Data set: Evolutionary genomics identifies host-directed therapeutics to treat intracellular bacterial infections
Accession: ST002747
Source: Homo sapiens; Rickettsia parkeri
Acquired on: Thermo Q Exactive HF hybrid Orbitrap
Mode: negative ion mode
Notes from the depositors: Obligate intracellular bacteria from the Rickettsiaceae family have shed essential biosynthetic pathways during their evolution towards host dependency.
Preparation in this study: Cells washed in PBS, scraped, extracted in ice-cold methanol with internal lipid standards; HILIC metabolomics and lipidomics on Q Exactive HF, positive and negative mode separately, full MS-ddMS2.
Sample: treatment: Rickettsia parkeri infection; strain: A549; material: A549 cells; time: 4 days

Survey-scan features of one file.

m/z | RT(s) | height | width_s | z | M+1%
821.2922 | 338 | 1.9e5 | 2 | - | -
786.5666 | 338 | 1.7e6 | 8 | - | -
752.5247 | 338 | 1.3e6 | 4 | 1 | 53
809.5831 | 338 | 1.1e6 | 3 | 1 | 51
750.5358 | 338 | 7.9e5 | 4 | - | -
445.3538 | 338 | 4.1e5 | 24 | - | -
352.2128 | 338 | 3.4e5 | 23 | - | -
1509.1101 | 338 | 2.7e5 | 7 | - | -
612.5213 | 338 | 2.0e5 | 4 | - | -
547.4851 | 338 | 2.0e5 | 2 | - | -
282.2799 | 339 | 6.5e5 | 4 | - | -
783.5676 | 339 | 2.8e5 | 4 | - | -
752.5598 | 339 | 2.7e5 | 3 | - | -
338.1974 | 339 | 2.3e5 | 16 | - | -
1558.1350 | 339 | 2.0e5 | 7 | - | -
564.5003 | 339 | 5.5e5 | 5 | - | -
550.4846 | 340 | 3.2e5 | 4 | - | -
551.4880 | 340 | 2.1e5 | 3 | - | -
751.5399 | 340 | 1.9e5 | 4 | - | -
1483.0920 | 340 | 3.2e5 | 5 | - | -
1544.1580 | 340 | 3.0e5 | 4 | 1 | 79
221.1542 | 340 | 2.8e5 | 25 | - | -
493.3581 | 341 | 3.8e5 | 8 | - | -
1520.1566 | 341 | 2.4e5 | 4 | 1 | 86
1570.1746 | 341 | 2.2e5 | 4 | 1 | 86
798.5668 | 341 | 6.8e5 | 6 | - | -
703.5495 | 341 | 4.6e5 | 6 | - | -
709.5530 | 341 | 3.8e5 | 4 | - | -
835.5985 | 341 | 3.4e5 | 5 | - | -
1480.1343 | 341 | 2.9e5 | 4 | 1 | 99
877.5814 | 341 | 2.9e5 | 4 | - | -
1494.1450 | 342 | 5.3e5 | 3 | 1 | 98
790.2779 | 342 | 3.6e5 | 5 | - | -
1438.8809 | 342 | 2.3e5 | 5 | - | -
1518.1357 | 342 | 1.9e5 | 6 | - | -
596.5267 | 342 | 8.1e5 | 4 | 1 | 42
1464.8943 | 342 | 6.9e5 | 4 | 1 | 76
849.5879 | 342 | 3.8e5 | 5 | - | -
228.9004 | 342 | 2.8e5 | 4 | - | -
1491.0985 | 342 | 2.8e5 | 4 | - | -
639.5211 | 342 | 2.1e5 | 19 | - | -
702.5090 | 342 | 1.6e6 | 5 | - | -
760.5719 | 342 | 1.0e6 | 4 | 1 | 25
775.5475 | 342 | 4.3e5 | 4 | - | -
727.9866 | 342 | 3.3e5 | 4 | - | -
744.5279 | 342 | 3.2e5 | 15 | - | -
1391.0668 | 342 | 2.4e5 | 4 | - | -
1396.0156 | 343 | 6.7e5 | 5 | 1 | 96
702.5448 | 343 | 6.7e5 | 6 | - | -
599.5013 | 343 | 2.4e5 | 4 | - | -
775.5994 | 343 | 1.1e6 | 5 | - | -
1516.1099 | 343 | 3.3e5 | 6 | 1 | 114
297.1527 | 343 | 2.9e5 | 11 | - | -
681.5674 | 343 | 2.8e5 | 23 | - | -
654.5405 | 343 | 1.8e5 | 14 | - | -
646.3193 | 344 | 6.1e5 | 4 | - | -
723.8672 | 344 | 3.4e5 | 3 | - | -
750.5698 | 344 | 2.1e5 | 4 | - | -
637.5050 | 344 | 2.0e5 | 6 | - | -
941.6131 | 344 | 8.2e5 | 5 | 1 | 56
785.5105 | 344 | 5.9e5 | 4 | - | -
1464.0469 | 344 | 4.0e5 | 5 | 1 | 98
857.6100 | 344 | 3.0e5 | 9 | - | -
724.5588 | 344 | 2.9e5 | 3 | - | -
717.1038 | 344 | 2.8e5 | 4 | - | -
903.5981 | 345 | 1.1e6 | 5 | 1 | 75
1506.0897 | 345 | 8.0e5 | 4 | 1 | 80
1054.7872 | 345 | 4.4e5 | 4 | 1 | 80
1532.1072 | 345 | 3.8e5 | 4 | 1 | 128
1453.1120 | 345 | 3.6e5 | 4 | 1 | 86
1422.0332 | 345 | 2.8e5 | 4 | - | -
804.5174 | 345 | 2.7e5 | 6 | - | -
789.6184 | 345 | 1.7e6 | 4 | 1 | 54
1466.0968 | 345 | 1.1e6 | 4 | 1 | 83
1261.8139 | 345 | 1.0e6 | 5 | 1 | 100
892.6082 | 345 | 9.3e5 | 4 | 1 | 39
1423.0356 | 345 | 4.0e5 | 5 | - | -
1235.7989 | 345 | 3.5e5 | 5 | 1 | 101
1472.0477 | 346 | 1.6e6 | 3 | 1 | 88
785.5824 | 346 | 8.2e5 | 4 | - | -
908.5666 | 346 | 3.3e5 | 4 | - | -
1492.1087 | 346 | 3.3e5 | 4 | 1 | 105
437.2905 | 346 | 3.2e5 | 13 | - | -
879.5939 | 346 | 3.1e5 | 3 | - | -
728.5581 | 346 | 2.4e5 | 5 | - | -
269.2121 | 346 | 2.3e5 | 6 | - | -
1175.7764 | 346 | 5.4e5 | 3 | 1 | 57
241.2170 | 346 | 2.5e5 | 27 | - | -
720.3557 | 346 | 7.4e5 | 4 | 1 | 36
706.3408 | 346 | 4.3e5 | 5 | - | -
782.3727 | 346 | 2.2e5 | 3 | - | -
295.2274 | 346 | 2.0e5 | 6 | - | -
1526.1383 | 347 | 8.0e5 | 4 | 1 | 109
875.6022 | 347 | 5.6e5 | 6 | 1 | 77
476.4096 | 347 | 3.7e5 | 4 | - | -
895.6276 | 347 | 3.2e5 | 5 | - | -
1498.0646 | 347 | 2.9e5 | 4 | 1 | 136
1522.1279 | 347 | 2.6e5 | 3 | 1 | 103
1482.0906 | 347 | 1.3e6 | 4 | 1 | 95
718.5399 | 347 | 1.0e6 | 4 | 1 | 43
